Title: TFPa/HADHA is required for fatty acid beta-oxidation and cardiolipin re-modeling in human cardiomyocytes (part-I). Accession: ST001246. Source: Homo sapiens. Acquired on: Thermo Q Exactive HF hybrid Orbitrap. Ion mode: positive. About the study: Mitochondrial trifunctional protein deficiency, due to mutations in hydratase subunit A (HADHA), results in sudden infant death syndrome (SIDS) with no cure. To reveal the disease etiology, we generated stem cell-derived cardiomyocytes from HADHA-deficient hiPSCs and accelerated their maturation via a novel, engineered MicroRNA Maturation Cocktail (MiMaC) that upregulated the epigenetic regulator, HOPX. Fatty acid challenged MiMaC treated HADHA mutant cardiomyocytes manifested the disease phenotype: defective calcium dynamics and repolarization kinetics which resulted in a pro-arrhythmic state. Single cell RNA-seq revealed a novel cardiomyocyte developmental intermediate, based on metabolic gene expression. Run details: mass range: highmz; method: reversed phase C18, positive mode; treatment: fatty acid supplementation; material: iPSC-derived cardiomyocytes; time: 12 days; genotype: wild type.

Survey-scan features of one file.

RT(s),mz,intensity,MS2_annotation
331,1346.092,5.0e5,
332,1572.194,8.6e7,
332,1580.197,1.3e7,
332,1568.165,1.3e6,
332,1583.686,4.4e5,
332,1513.138,3.9e6,
332,1594.176,3.4e6,
332,1572.423,7.5e5,
332,1573.302,6.8e5,
332,1201.378,5.0e5,
333,1600.219,5.1e6,
333,1480.119,8.0e5,
333,1468.071,5.4e5,
333,1446.080,4.4e5,
333,1507.141,2.0e6,
334,1526.115,2.7e6,
334,1436.064,3.9e6,
334,1509.087,2.5e6,
334,1606.216,2.4e6,
334,1576.126,1.8e6,
334,1531.157,1.7e6,
334,1524.135,1.5e6,
334,1283.820,1.0e6,
334,1444.075,9.3e5,
334,1458.050,9.3e5,
334,1305.800,8.2e5,
334,1456.076,8.0e5,
334,1470.088,5.8e5,
334,1309.834,5.1e5,
336,1486.104,2.5e7,
336,1554.146,1.7e7,
336,1588.162,1.5e6,
336,1479.155,1.4e6,
336,1917.357,4.9e5,
336,1558.085,9.8e6,
336,1528.131,5.1e6,
336,1580.163,3.7e6,
336,1520.102,3.1e6,
336,1494.086,2.7e6,
336,1436.138,2.7e6,
336,1506.084,2.6e6,
336,1584.113,1.6e6,
336,1537.277,9.2e5,
336,1536.326,8.4e5,
336,1608.113,7.7e5,
336,1544.096,6.6e5,
336,1502.112,6.4e5,
336,1519.087,5.5e5,
336,1523.110,5.1e5,
336,1471.097,4.5e5,
337,1536.100,1.4e8,
337,1564.149,3.6e6,
337,1565.172,3.1e6,
337,1942.359,8.5e5,
337,1944.367,5.9e5,
337,1532.104,5.9e5,
338,1512.103,2.6e7,
338,1562.114,7.4e6,
338,1567.179,4.8e5,
338,1335.851,8.1e5,
339,1534.089,2.2e6,
339,1531.187,1.4e6,
339,1462.158,1.2e6,
339,1357.833,9.9e5,
339,1591.191,4.6e5,
340,1506.178,1.0e6,
340,1511.118,9.3e5,
341,1464.172,7.5e6,
341,1263.830,7.5e6,
341,1556.192,6.2e6,
341,1532.199,5.4e6,
341,1538.181,4.6e6,
341,1515.194,4.4e6,
341,1440.173,3.7e6,
341,1606.214,3.3e6,
341,1285.812,1.6e6,
341,1562.144,8.2e5,
341,1245.818,7.5e5,
341,1480.170,7.1e5,
341,1554.183,6.7e5,
341,1494.185,4.8e5,
341,1598.212,4.4e5,
342,1237.814,2.3e6,C63H117N2O21+
342,1624.225,2.1e6,
342,1589.208,1.4e6,
342,1259.796,5.2e5,
343,1472.142,5.8e6,
343,1546.156,5.3e6,
343,1567.177,2.0e6,
343,1488.101,1.5e6,
343,1568.199,6.4e5,
343,1526.153,6.1e5,
344,1496.109,1.1e7,
344,1564.167,1.0e7,
344,1518.089,8.6e5,
344,1989.364,5.9e5,
344,1465.154,5.2e5,
345,1504.109,2.9e7,
345,1498.159,1.6e7,
345,1558.213,5.9e6,
345,1522.144,4.4e6,
345,1594.141,3.8e6,
345,1540.202,3.2e6,
345,1520.103,2.9e6,
345,1478.093,2.7e6,
345,1517.208,2.6e6,
345,1491.180,2.3e6,
345,1467.191,2.2e6,
345,1526.085,1.6e6,
345,1582.212,1.4e6,
345,1514.154,1.4e6,
345,1586.133,1.2e6,
345,1542.102,9.4e5,
345,1572.184,9.2e5,
345,1470.097,6.5e5,
346,1492.206,6.4e6,
346,1590.196,1.2e6,
346,1530.121,2.7e6,
346,1524.170,2.3e6,
346,1585.233,7.4e5,
346,1620.157,5.3e5,
346,1616.113,4.6e5,
347,1621.161,4.6e5,
348,1543.221,1.1e6,
348,1574.191,5.5e5,
348,1550.188,5.6e5,
348,1592.238,5.6e5,
350,1236.963,1.6e6,
350,1551.194,4.4e5,
350,1342.927,2.0e6,
350,1214.981,1.8e6,
351,1378.063,5.7e5,
352,1426.061,1.2e6,
352,1498.157,1.1e6,
352,1494.088,9.5e5,
352,1562.148,4.9e5,
352,1364.989,4.7e5,
352,1404.079,6.5e6,
352,1472.104,3.7e6,
352,1543.184,4.6e5,
353,1476.073,1.5e6,
353,1544.107,8.6e5,
353,1608.195,5.8e5,
353,1546.119,1.2e6,
353,1461.173,9.3e5,
354,1454.094,2.9e7,
354,1522.119,9.5e6,
354,1590.182,7.2e6,
354,1511.188,4.5e6,
354,1564.166,3.6e6,
354,1430.093,1.9e6,
354,1594.133,6.7e5,
354,1504.327,6.6e5,
354,1377.857,4.7e5,
355,1504.110,7.2e7,
355,1892.382,7.7e5,
355,1537.211,7.2e5,
355,1355.875,6.4e5,
355,1617.203,5.2e5,
356,1514.150,3.5e7,
356,1480.109,1.7e7,
356,1530.122,1.2e7,
356,1526.086,3.5e6,
356,1464.135,2.1e6,
356,1600.222,1.9e6,
356,1458.110,1.5e6,
356,1548.145,1.4e6,
356,1521.224,1.3e6,
356,1567.183,1.2e6,
356,1574.206,1.0e6,
356,1502.090,1.0e6,
356,1498.128,8.0e5,
356,1432.101,7.3e5,
356,1556.136,6.8e5,
356,1552.101,6.3e5,
356,1892.882,6.3e5,
356,1616.200,6.0e5,
356,1896.903,5.6e5,
356,1907.391,5.3e5,
356,1520.110,5.2e5,
356,1902.364,5.0e5,
356,1519.132,4.9e5,
356,1879.376,4.6e5,
357,1524.195,7.8e6,
357,1540.165,6.1e6,
357,1490.152,4.2e6,
357,1536.131,2.4e6,
358,1562.144,1.3e6,
358,1512.128,8.9e5,
358,1546.179,5.9e5,
358,1547.161,4.7e5,
360,1550.210,9.9e6,
360,1572.193,1.6e6,
360,1600.279,4.3e6,
360,1599.281,2.8e6,
360,1538.144,1.6e6,
360,1573.265,1.3e6,
360,1621.260,8.6e5,
360,1549.197,5.5e5,
360,1568.681,4.9e5,
